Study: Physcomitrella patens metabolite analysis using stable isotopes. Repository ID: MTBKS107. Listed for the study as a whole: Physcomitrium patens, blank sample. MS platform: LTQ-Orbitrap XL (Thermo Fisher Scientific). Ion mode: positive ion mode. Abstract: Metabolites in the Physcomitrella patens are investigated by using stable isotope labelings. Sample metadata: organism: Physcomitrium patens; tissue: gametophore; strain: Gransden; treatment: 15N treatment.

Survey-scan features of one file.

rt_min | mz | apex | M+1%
18.46 | 471.244 | 3.2e5 | 29
18.46 | 309.191 | 2.7e5 | -
18.46 | 706.305 | 2.3e5 | -
18.46 | 488.270 | 1.9e5 | -
18.46 | 344.228 | 1.5e5 | -
18.49 | 381.139 | 2.1e5 | -
18.49 | 249.146 | 1.6e5 | -
18.51 | 393.176 | 5.3e5 | 21
18.51 | 821.365 | 2.9e5 | 42
18.51 | 385.113 | 2.7e5 | 19
18.51 | 145.122 | 2.1e5 | -
18.51 | 456.244 | 2.0e5 | -
18.51 | 387.201 | 1.7e5 | -
18.51 | 420.150 | 1.5e5 | 25
18.54 | 337.092 | 6.7e5 | 15
18.54 | 597.221 | 5.4e5 | 26
18.54 | 391.137 | 4.9e5 | 18
18.54 | 319.081 | 3.6e5 | 19
18.54 | 762.246 | 2.6e5 | 25
18.54 | 428.213 | 2.4e5 | -
18.54 | 621.166 | 2.2e5 | 31
18.54 | 449.142 | 1.8e5 | -
18.54 | 233.081 | 1.7e5 | -
18.54 | 163.133 | 1.4e5 | -
18.57 | 425.202 | 5.7e5 | 19
18.57 | 667.183 | 3.0e5 | 20
18.57 | 369.118 | 2.6e5 | 14
18.57 | 417.062 | 2.4e5 | 15
18.57 | 731.265 | 1.6e5 | 35
18.61 | 387.129 | 5.7e5 | 19
18.61 | 467.158 | 3.6e5 | 19
18.61 | 404.155 | 3.3e5 | -
18.64 | 275.211 | 7.9e5 | 17
18.64 | 207.156 | 6.7e5 | -
18.64 | 273.217 | 4.3e5 | 15
18.64 | 479.184 | 2.0e5 | 25
18.66 | 481.173 | 3.8e5 | 23
18.66 | 414.239 | 1.7e5 | 51
18.69 | 165.055 | 3.3e5 | -
18.69 | 147.044 | 1.4e5 | -
18.72 | 372.200 | 1.1e6 | 59
18.72 | 207.657 | 9.0e5 | -
18.72 | 369.707 | 6.9e5 | 45
18.72 | 425.137 | 5.9e5 | 19
18.72 | 235.180 | 5.4e5 | -
18.72 | 395.203 | 3.9e5 | 52
18.72 | 371.701 | 3.5e5 | -
18.72 | 371.203 | 2.7e5 | -
18.72 | 327.107 | 2.5e5 | 21
18.72 | 247.180 | 2.5e5 | 17
18.72 | 392.710 | 2.4e5 | 27
18.72 | 309.097 | 2.3e5 | 19
18.72 | 537.203 | 2.2e5 | 33
18.72 | 789.398 | 2.0e5 | 45
18.72 | 130.065 | 1.7e5 | -
18.72 | 743.392 | 1.6e5 | 32
18.72 | 370.704 | 1.6e5 | -
18.72 | 227.167 | 1.4e5 | -
18.74 | 188.647 | 1.1e6 | 24
18.74 | 377.284 | 9.4e5 | 23
18.74 | 188.149 | 8.3e5 | 22
18.74 | 373.296 | 5.3e5 | 28
18.74 | 345.131 | 4.9e5 | -
18.74 | 187.650 | 4.8e5 | 24
18.74 | 579.224 | 3.9e5 | 27
18.74 | 376.287 | 3.4e5 | -
18.74 | 777.271 | 2.9e5 | 49
18.74 | 131.062 | 2.8e5 | -
18.74 | 206.654 | 2.4e5 | -
18.74 | 374.293 | 2.0e5 | -
18.74 | 550.195 | 1.7e5 | 56
18.74 | 409.200 | 1.4e5 | 44
18.77 | 208.156 | 5.0e5 | -
18.77 | 544.192 | 2.3e5 | 67
18.77 | 542.198 | 2.1e5 | -
18.79 | 739.277 | 8.0e5 | 36
18.79 | 761.276 | 4.0e5 | 44
18.79 | 380.145 | 3.6e5 | -
18.79 | 738.281 | 3.1e5 | -
18.79 | 757.288 | 3.1e5 | 37
18.79 | 573.198 | 2.7e5 | 26
18.79 | 410.171 | 1.7e5 | -
18.79 | 461.185 | 1.5e5 | -
18.79 | 756.291 | 1.4e5 | -
18.82 | 743.265 | 9.5e5 | 42
18.82 | 155.154 | 3.1e5 | -
18.82 | 742.268 | 2.9e5 | -
18.82 | 191.070 | 2.9e5 | -
18.82 | 297.159 | 2.3e5 | 20
18.82 | 127.039 | 1.5e5 | -
18.85 | 496.174 | 5.2e5 | 42
18.85 | 494.180 | 5.1e5 | 44
18.85 | 401.108 | 4.7e5 | 18
18.85 | 495.675 | 3.1e5 | -
18.85 | 493.681 | 3.0e5 | -
18.85 | 418.134 | 2.4e5 | -
18.85 | 492.684 | 2.1e5 | 40
18.87 | 396.129 | 1.7e5 | -
18.90 | 295.098 | 3.5e5 | 12
18.90 | 449.147 | 2.2e5 | 21
18.90 | 393.176 | 2.2e5 | -
18.90 | 428.213 | 2.0e5 | -
18.90 | 378.140 | 1.8e5 | 36
18.90 | 311.089 | 1.8e5 | 17
18.92 | 229.155 | 3.3e5 | 17
18.92 | 446.156 | 1.8e5 | 23
18.95 | 386.647 | 1.1e6 | -
18.95 | 388.641 | 6.1e5 | -
18.95 | 773.283 | 3.2e5 | -
18.95 | 427.163 | 2.8e5 | 20
18.95 | 388.143 | 2.5e5 | 28
18.97 | 345.278 | 4.5e5 | 18
18.97 | 372.297 | 3.2e5 | 13
18.97 | 191.143 | 2.1e5 | 12
18.97 | 569.185 | 1.8e5 | 27
18.97 | 156.151 | 1.8e5 | -
18.97 | 371.207 | 1.6e5 | -
18.97 | 285.096 | 1.5e5 | 37
19.00 | 775.255 | 1.0e6 | 39
19.00 | 207.156 | 9.9e5 | 21
19.00 | 338.209 | 7.3e5 | 22
19.00 | 337.212 | 5.1e5 | 15
19.00 | 263.081 | 2.6e5 | -
19.00 | 414.301 | 2.0e5 | -
19.00 | 414.221 | 2.0e5 | 71
19.00 | 774.258 | 1.9e5 | -
19.00 | 771.267 | 1.8e5 | -
19.00 | 413.305 | 1.6e5 | -
19.03 | 369.644 | 8.7e5 | -
19.03 | 371.638 | 8.5e5 | -
19.03 | 429.174 | 6.3e5 | 15
19.03 | 416.295 | 4.9e5 | -
19.03 | 415.298 | 3.4e5 | -
19.03 | 371.140 | 3.3e5 | -
19.03 | 577.208 | 1.5e5 | 61
19.03 | 261.087 | 1.4e5 | -
19.05 | 597.221 | 5.2e5 | 26
19.08 | 428.176 | 9.1e5 | -
19.08 | 409.223 | 4.8e5 | 17
19.08 | 411.150 | 4.0e5 | 17
19.08 | 586.213 | 2.9e5 | 69
19.08 | 584.219 | 2.8e5 | 66
19.11 | 189.146 | 9.4e5 | 31
19.11 | 188.648 | 3.0e5 | -
19.11 | 305.199 | 2.2e5 | 16
19.11 | 673.265 | 1.6e5 | -
19.13 | 261.196 | 8.2e5 | 13
19.13 | 187.152 | 7.6e5 | 27
19.13 | 188.647 | 5.0e5 | 32
19.13 | 188.149 | 4.7e5 | 32
19.13 | 343.175 | 4.6e5 | 20
19.13 | 377.284 | 3.7e5 | 22
19.13 | 187.650 | 2.7e5 | 27
19.13 | 300.199 | 1.9e5 | 34
19.13 | 373.296 | 1.8e5 | 30
19.13 | 376.287 | 1.4e5 | -
19.16 | 425.137 | 6.9e5 | 19
19.20 | 274.238 | 7.8e5 | 18
19.20 | 395.097 | 1.9e5 | 24
19.20 | 446.161 | 1.7e5 | 58
19.20 | 444.167 | 1.5e5 | -
19.22 | 379.214 | 7.9e5 | 22
19.22 | 548.161 | 7.9e5 | 18
19.22 | 267.149 | 2.8e5 | -
19.22 | 513.124 | 2.5e5 | 24
19.22 | 388.254 | 1.9e5 | -
19.22 | 376.223 | 1.6e5 | 16
19.22 | 549.158 | 1.5e5 | -
19.25 | 421.152 | 9.7e5 | 21
19.25 | 418.161 | 5.4e5 | 19
19.25 | 235.180 | 3.4e5 | -
19.25 | 731.265 | 3.2e5 | 31
19.25 | 395.209 | 2.8e5 | 17
19.25 | 481.173 | 1.8e5 | -
19.25 | 497.200 | 1.4e5 | 23
19.29 | 260.258 | 5.9e5 | 15
19.29 | 295.086 | 4.6e5 | 14
19.31 | 380.145 | 5.5e5 | -
19.31 | 337.212 | 3.5e5 | -
19.31 | 338.209 | 3.4e5 | 29
19.31 | 559.197 | 2.9e5 | 55
19.31 | 557.203 | 2.7e5 | 63
19.31 | 403.160 | 2.5e5 | 20
19.31 | 375.142 | 1.9e5 | 21
19.34 | 756.291 | 9.8e5 | -
19.34 | 374.145 | 7.2e5 | 18
19.34 | 375.129 | 2.6e5 | 14
19.34 | 438.197 | 1.8e5 | 21
19.34 | 387.129 | 1.5e5 | -
19.34 | 329.100 | 1.4e5 | -
19.37 | 410.166 | 3.6e5 | -
19.37 | 404.155 | 2.9e5 | 16
19.37 | 398.166 | 2.6e5 | -
19.37 | 363.129 | 1.9e5 | 15
19.37 | 431.155 | 1.5e5 | 28
19.42 | 219.091 | 3.3e5 | 14
19.42 | 217.097 | 2.6e5 | 15
19.45 | 130.159 | 4.5e5 | 10
19.45 | 382.161 | 2.7e5 | 19
19.45 | 397.136 | 2.2e5 | 34
